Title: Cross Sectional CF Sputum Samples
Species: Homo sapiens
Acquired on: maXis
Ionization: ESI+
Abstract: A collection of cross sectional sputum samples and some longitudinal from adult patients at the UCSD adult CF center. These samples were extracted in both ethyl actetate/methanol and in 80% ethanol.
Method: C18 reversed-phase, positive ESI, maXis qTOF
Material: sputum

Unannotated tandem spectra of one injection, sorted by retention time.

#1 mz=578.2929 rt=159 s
m/z, Abund (%)
126.0493, 20
127.0881, 77
145.0958, 20
155.0803, 100
159.0789, 21
252.1269, 28
274.0905, 32
335.1475, 31
367.1836, 22
380.1730, 21
409.1100, 22
414.1879, 21
438.7347, 25
458.2636, 22
487.7646, 28
490.1856, 21
504.2995, 23
520.2492, 21
526.9404, 21
528.9274, 21
546.2620, 20
574.3616, 20

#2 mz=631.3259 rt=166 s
m/z, Abund (%)
126.0510, 47
127.0875, 31
128.0855, 38
155.0847, 30
214.1257, 32
244.1301, 53
252.1301, 25
266.1208, 55
297.1590, 36
331.1736, 24
360.7084, 40
381.2478, 27
409.7153, 42
477.2843, 24
490.5909, 24
504.2484, 34
504.5767, 33
526.2997, 69
527.2989, 32
623.3524, 100
624.3601, 43
625.3482, 34

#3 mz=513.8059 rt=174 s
m/z, Abund (%)
98.0581, 11
110.0717, 16
129.0988, 34
166.0820, 11
173.0580, 11
189.0971, 13
198.1269, 12
215.1381, 100
216.1448, 29
218.0894, 11
343.1725, 11
350.2051, 14
357.7037, 17
359.1715, 13
364.1542, 12
372.1986, 15
375.2230, 13
380.1410, 12
393.7448, 17
485.8471, 12
505.2824, 13
513.8027, 55

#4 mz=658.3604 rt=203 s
m/z, Abund (%)
173.1289, 10
188.0670, 11
279.1331, 100
280.1337, 29
280.1729, 10
281.1320, 12
338.7019, 15
363.2289, 11
367.2141, 10
386.7265, 23
387.2242, 18
400.2244, 12
435.2511, 15
435.7518, 19
470.7697, 10
481.2824, 10
519.7958, 18
520.8161, 10
543.2878, 13
641.3318, 12
656.3329, 16
658.3572, 13

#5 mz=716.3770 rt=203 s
m/z, Abund (%)
157.0925, 31
270.1801, 28
272.1226, 24
280.1666, 36
298.1783, 24
299.1780, 41
365.1470, 48
383.1514, 54
383.2617, 29
385.1649, 27
411.2589, 34
478.2251, 33
486.2537, 39
496.2376, 81
497.2383, 31
500.3058, 100
501.3088, 31
514.2505, 31
515.2463, 37
610.3269, 24
627.3368, 42
628.3329, 38

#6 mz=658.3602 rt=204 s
m/z, Abund (%)
118.0865, 14
123.1073, 11
136.0771, 24
160.0406, 12
169.0969, 15
184.0728, 11
203.1219, 12
228.1490, 12
231.1745, 26
279.1328, 100
280.1365, 21
328.2506, 12
386.7208, 47
387.2250, 22
413.1610, 12
468.2586, 14
519.7986, 17
520.3083, 13
523.2963, 11
578.3441, 22
641.3247, 13
658.3646, 24

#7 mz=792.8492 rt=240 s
m/z, Abund (%)
118.0844, 7
128.1066, 8
136.0725, 7
195.1386, 7
229.1533, 100
230.1578, 24
247.1140, 9
261.1612, 7
294.1862, 7
341.1536, 8
363.1230, 7
386.7194, 7
400.1768, 7
500.1876, 13
559.2319, 12
560.2328, 9
584.2276, 8
585.2977, 9
668.9625, 8
693.7756, 7
699.2406, 13
770.3245, 12

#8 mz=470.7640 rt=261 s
m/z, Abund (%)
73.8959, 26
80.9484, 27
86.0987, 35
116.0689, 34
121.0886, 26
129.0699, 28
129.0985, 27
173.1260, 38
197.1263, 100
207.1220, 28
209.1439, 27
220.1197, 28
225.1183, 35
229.1499, 39
245.1834, 36
254.1659, 52
258.9396, 31
259.1483, 27
267.1090, 26
383.0728, 28
397.2519, 26
419.2425, 44

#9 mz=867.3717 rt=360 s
m/z, Abund (%)
104.1033, 6
237.1237, 6
262.0940, 8
320.7774, 7
332.1269, 6
357.0163, 6
360.1596, 7
430.7730, 6
437.1937, 10
438.1915, 15
453.1658, 100
453.6502, 5
454.1691, 32
455.1732, 12
487.2508, 6
490.2858, 9
490.3405, 6
512.5748, 6
690.3563, 6
725.9076, 6
756.4187, 6
826.4248, 7

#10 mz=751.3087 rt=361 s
m/z, Abund (%)
86.0984, 11
110.0685, 16
129.0557, 9
169.1325, 12
188.0046, 10
197.1657, 12
225.1236, 10
226.1150, 9
250.9604, 10
267.1150, 15
317.1737, 10
338.2704, 11
391.2207, 13
395.1680, 10
437.1930, 100
437.2699, 10
438.1946, 30
439.1982, 10
523.0696, 10
524.4208, 10
541.3166, 11
672.3972, 12

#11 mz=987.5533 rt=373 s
m/z, Abund (%)
212.1056, 8
230.1110, 6
231.1102, 6
286.9821, 7
340.1557, 11
354.4102, 5
358.1714, 100
359.1738, 17
364.6627, 6
393.7133, 7
437.1975, 10
438.2063, 9
457.2304, 7
471.2543, 14
501.2065, 6
573.1002, 6
574.2620, 8
574.3239, 6
577.0593, 7
584.3282, 6
792.0657, 6
962.0052, 7

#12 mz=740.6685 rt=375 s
m/z, Abund (%)
104.1088, 16
105.1098, 15
126.0897, 15
130.1102, 18
143.1162, 15
184.0718, 15
212.1012, 28
212.1620, 17
216.1154, 14
261.1152, 19
323.0957, 16
341.1461, 39
341.1833, 15
358.1688, 100
359.1717, 18
437.1933, 48
438.2014, 29
516.2990, 33
590.2354, 15
610.8708, 14
617.0921, 13
626.2070, 15
